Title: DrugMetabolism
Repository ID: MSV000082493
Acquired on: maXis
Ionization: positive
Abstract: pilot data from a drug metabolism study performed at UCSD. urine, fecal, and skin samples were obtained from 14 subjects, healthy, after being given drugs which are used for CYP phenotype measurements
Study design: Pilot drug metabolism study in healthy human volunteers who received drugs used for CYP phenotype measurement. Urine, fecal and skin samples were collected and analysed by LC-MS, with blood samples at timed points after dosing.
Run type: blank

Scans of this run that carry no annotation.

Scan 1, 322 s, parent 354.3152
331.3029 100
354.3182 50
313.2891 49
113.0790 31
147.0827 20
131.0904 18
125.1362 15
349.3228 15
103.0610 12
314.2924 12
95.0156 10
129.0770 10
130.1225 9
89.0407 8
153.1645 8
99.0628 8
115.0591 8
271.1569 8
317.2769 8
83.0826 7
75.0285 7
117.0716 7

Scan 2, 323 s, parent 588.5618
588.5568 100
113.1345 15
586.4362 15
258.9000 14
333.9325 13
430.6750 12
585.3557 11
312.2860 10
557.9968 8
423.3769 8
535.7082 8
568.1934 8
474.4637 7

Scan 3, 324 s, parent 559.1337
559.1296 100
80.9504 12
283.0494 11
225.0631 9
223.0709 9
301.0635 8
312.2969 8
399.7446 8
262.8671 7
211.0048 7
239.0138 7
557.2402 7
557.4634 6
133.0874 6
287.0072 6
371.2542 6
503.4466 5
521.7319 5
376.0929 5
446.7031 5
498.4224 5
307.1953 5

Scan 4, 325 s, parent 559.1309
559.1301 100
301.2007 6
375.1031 6
283.0553 5
373.1014 5
264.0974 4
439.3455 4
264.9002 4
254.9353 4
499.2658 4
90.9757 3
406.7275 3
446.2717 3
131.0864 3
525.0956 3
557.4323 3
289.0019 3
489.1015 3
556.2786 3
453.1019 3
540.3162 3
359.2027 3

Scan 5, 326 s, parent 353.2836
331.3049 100
313.2926 66
349.3103 35
332.3048 22
295.2803 21
113.0818 19
351.1774 16
193.1265 15
296.2850 12
314.2965 11
127.0957 11
350.2963 11
150.1040 10
242.9933 10
89.0433 10
255.2111 10
111.0641 10
287.1171 10
123.1103 9
125.1307 9
95.0168 9
245.0666 8

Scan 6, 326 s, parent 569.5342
569.5347 100
531.2597 8
282.2866 6
551.5360 5
567.3483 5
552.5320 4
312.3159 4
311.3072 4
158.9650 3
285.3014 3
454.4498 3
461.6893 3
310.3071 3
313.2942 3
327.3553 3
283.2823 3
328.3431 3
361.8129 3
488.9390 3
567.5707 3
167.1786 3
555.9964 3

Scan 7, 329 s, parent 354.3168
331.3044 100
354.3171 57
332.3039 49
99.0631 34
313.2944 34
349.3148 29
295.2847 28
77.0027 17
75.0304 16
350.3089 16
101.0438 15
147.0814 15
117.0743 14
145.1038 13
115.0565 12
251.2868 11
132.0900 10
330.3026 8
334.3105 8
97.0473 8
159.1157 8
231.2137 8

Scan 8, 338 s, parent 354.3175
331.3041 100
313.2941 57
354.3208 31
332.3064 22
349.3143 19
99.0622 11
131.0914 10
97.1032 9
111.1205 7
213.0198 7
101.0445 6
219.1829 6
351.3059 6
153.1020 6
206.8488 6
156.0634 6
295.2622 6
117.0713 5
100.0639 5
129.0748 5
121.0652 5
179.1775 5

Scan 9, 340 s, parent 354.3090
331.3033 100
313.2921 45
131.0904 21
117.0718 16
295.2818 16
332.3082 12
314.2927 12
77.0063 11
75.0271 9
99.0626 9
130.0716 8
127.0921 7
141.1086 7
129.0741 6
315.2996 6
83.0858 6
195.2115 6
241.1051 6
314.0232 5
314.3196 5
187.1526 5
134.9347 5

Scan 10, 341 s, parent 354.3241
331.3013 100
354.3189 61
131.0907 59
141.1133 40
75.0268 34
121.0669 26
313.2963 26
77.0047 21
295.2862 20
332.2976 20
297.1315 18
100.0681 16
167.1283 15
333.2997 15
145.0979 13
223.0994 13
113.0777 13
187.9863 13
127.0958 12
148.9342 12
115.0570 12
103.0570 11

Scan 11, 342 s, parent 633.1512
633.1522 100
371.1031 12
223.0622 10
357.0757 10
225.0646 8
374.0963 8
204.1133 6
446.1182 6
373.0975 6
370.7068 5
372.1080 5
181.9947 5
631.1773 5
246.7471 5
287.0054 4
362.0234 4
423.0906 4
431.0939 4
479.2942 4
208.0446 4
312.2908 4
570.2544 4

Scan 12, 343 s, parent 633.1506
633.1517 100
373.0935 6
225.0594 3
301.0576 3
355.0692 3
299.0617 3
223.0635 2
357.0664 2
372.0989 2
447.1176 2
371.1055 2
209.0779 2
344.0100 2
629.5558 2
432.0904 2
221.1186 2
150.0435 2
224.0651 2
499.1810 2
207.0267 2
226.8689 2
268.0078 2

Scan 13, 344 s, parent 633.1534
633.1505 100
357.0645 4
371.1057 4
225.0593 3
373.1013 3
80.9494 3
287.0100 3
297.0812 2
372.1160 2
631.4578 2
368.2927 2
229.0451 2
356.0655 2
342.9887 2
517.6860 2
255.0806 2
532.8036 2
167.0577 2
177.1248 2
585.5243 2
500.8477 2
573.4525 2

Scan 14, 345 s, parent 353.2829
331.2972 100
313.2990 69
349.3314 40
115.0594 24
190.1403 24
165.1626 22
293.1418 21
113.0770 20
150.0615 20
310.3466 18
149.0980 17
351.1599 17
129.0743 17
95.0165 16
221.1560 15
75.0278 13
155.1378 13

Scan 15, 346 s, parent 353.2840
331.3030 100
313.2900 60
117.0740 33
95.0174 26
131.0865 21
111.0701 15
123.0772 15
127.0916 13
239.7502 13
288.9749 13
155.1329 13
237.1012 12
259.8466 12
351.2620 12
107.0530 11
196.8473 11
127.9658 11
197.0796 11
101.0440 10
113.0813 10
167.1285 10
315.7727 10

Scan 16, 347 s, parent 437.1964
437.1937 100
388.3586 12
304.1286 11
435.2022 9
347.9673 9
179.9071 8
382.1778 8
434.3369 8
325.1288 7
398.8266 7
182.0072 7
321.1249 7
352.1872 7
80.9494 6
227.1172 6
435.3925 6
374.7289 5
393.9820 5
358.2694 5
380.7784 4

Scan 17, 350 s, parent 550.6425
342.7719 100
184.8860 75
298.3479 75
548.5046 65
243.1365 64
549.0375 64
127.0651 62
171.1378 62
164.0746 49
353.2718 49
482.7539 45
547.2883 44
107.9690 42
279.8151 42
399.7926 42
489.4750 40
425.0785 35
548.3729 35

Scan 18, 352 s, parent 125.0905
83.0629 100
116.9695 21

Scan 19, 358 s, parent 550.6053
299.3459 100
282.2780 94
80.9489 92
423.1119 75
180.8755 68
174.9752 64
548.4982 62
298.3503 60
281.0926 58
341.8075 58
462.4035 58
465.9655 57
495.3314 55
378.1904 53
548.0063 53
490.3185 47
132.9892 45
491.4797 45
359.9144 43
547.4766 43
493.2385 41
242.8453 40

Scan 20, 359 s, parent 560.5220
560.5237 100
282.8385 62
198.8618 56
308.9913 53
390.7976 53
545.4012 47
196.8642 45
80.9485 44
327.3370 43
403.7368 43
333.1273 42
426.7069 42
140.0700 39
377.9115 39
133.9854 36
245.8677 34
298.0981 34
402.7284 34
223.8621 32
558.4086 30
135.0043 29
258.8818 29

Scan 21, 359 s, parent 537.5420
282.2797 100
299.3103 48
281.2958 31
489.8002 19
300.3016 14
283.2859 14
225.1624 12
201.0607 10
254.8239 10
468.4731 10
295.1223 10
295.1864 10
184.8824 9
379.7882 9
397.8053 9
488.8233 9
264.8377 9
490.8175 9
198.8645 8
210.8873 8
392.0388 8
451.2823 8

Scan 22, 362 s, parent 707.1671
707.1693 100
371.1040 10
80.9491 7
341.0061 4
703.4686 4
356.0623 4
140.0698 3
357.0649 3
448.9932 3
150.0459 3
536.4470 3
662.9620 3
430.0769 3
82.9469 3
279.9953 3
553.3352 3
578.6201 3
432.0334 3
665.5625 3
703.8935 3
416.8580 3
645.6241 3

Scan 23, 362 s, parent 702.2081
355.0703 100
285.0057 31
80.9505 31
356.0673 30
223.0694 29
371.1087 26
299.0586 24
430.0881 23
283.0491 22
369.7855 22
429.0962 21
429.1193 21
87.0457 20
341.0169 20
447.1399 19
206.8946 18
358.0748 18
359.0236 18
107.9881 18
266.9995 18
343.0194 17
372.0875 16

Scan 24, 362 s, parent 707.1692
707.1713 100
372.1012 3
371.1013 2
447.1211 2
431.0866 2
356.0770 2
343.0161 2
536.4314 1
355.0821 1
162.9137 1
213.0563 1
373.0988 1
224.0655 1
341.0131 1
225.0413 1
357.0649 1
446.1256 1
333.0188 1
703.4456 1
282.0473 1
380.7258 1
226.0314 1

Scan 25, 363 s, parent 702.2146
371.1017 100
355.0698 67
281.0496 42
429.0940 38
359.0236 36
356.0743 32
372.0980 31
373.1045 31
223.0661 23
445.1177 23
373.0777 21
266.9956 18
149.0492 16
299.0672 16
446.1200 16
285.0146 15
297.0991 15
298.0770 14
297.0755 13
559.5170 13
286.0088 13
372.7220 13

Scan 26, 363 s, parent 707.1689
707.1708 100
357.0647 4
371.0995 3
373.0962 3
446.1177 3
447.1246 2
449.1262 2
372.1042 2
374.0928 2
359.0596 2
266.9973 2
445.1055 2
702.0053 2
355.0658 2
346.7859 2
448.1337 2
140.0686 2
468.8144 2
540.0043 2
344.0233 1
375.9246 1
644.9984 1

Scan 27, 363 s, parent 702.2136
355.0693 100
371.1006 81
372.1020 73
373.1059 48
430.0981 43
223.0626 37
429.0887 35
431.0824 35
281.0525 34
80.9514 31
356.0664 31
446.1236 31
445.1292 30
266.9908 28
447.1209 24
285.0050 24
499.3811 24
225.0398 23
358.0715 23
190.9002 23
617.2789 23
374.1206 22

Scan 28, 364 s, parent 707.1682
707.1701 100
80.9489 7
357.0651 7
501.9893 6
555.2063 5
705.4736 5
619.0144 5
223.0628 4
401.1440 4
577.4872 4
200.0783 4
432.7966 4
301.0825 4
413.9813 4
191.0275 3
373.1047 3
504.6792 3
180.8805 3
467.7346 3
644.0137 3
223.8841 3
371.1073 3

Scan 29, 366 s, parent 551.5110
551.5140 100
313.2887 49
293.1331 42
269.1415 38
371.2451 37
549.8542 37
549.3442 35
217.0789 33
411.1399 33
176.9274 32
82.9452 31
235.9132 30
179.1031 29
226.9540 29
297.2819 29
394.3853 29
216.0966 28
384.7402 28
526.0489 28
544.6326 28
347.1093 27
184.8838 25

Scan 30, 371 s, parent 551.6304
551.6309 100
549.6519 16
282.2774 15
323.1237 13
379.2986 12
117.9915 12
264.0479 10
338.8895 10
200.8686 10
284.8950 10
436.7746 10
241.9794 9
341.2867 9
549.3767 9
306.8156 8
255.2514 8
441.9384 8
536.5236 8
272.9666 8
357.1556 8
364.3277 7
401.2171 7
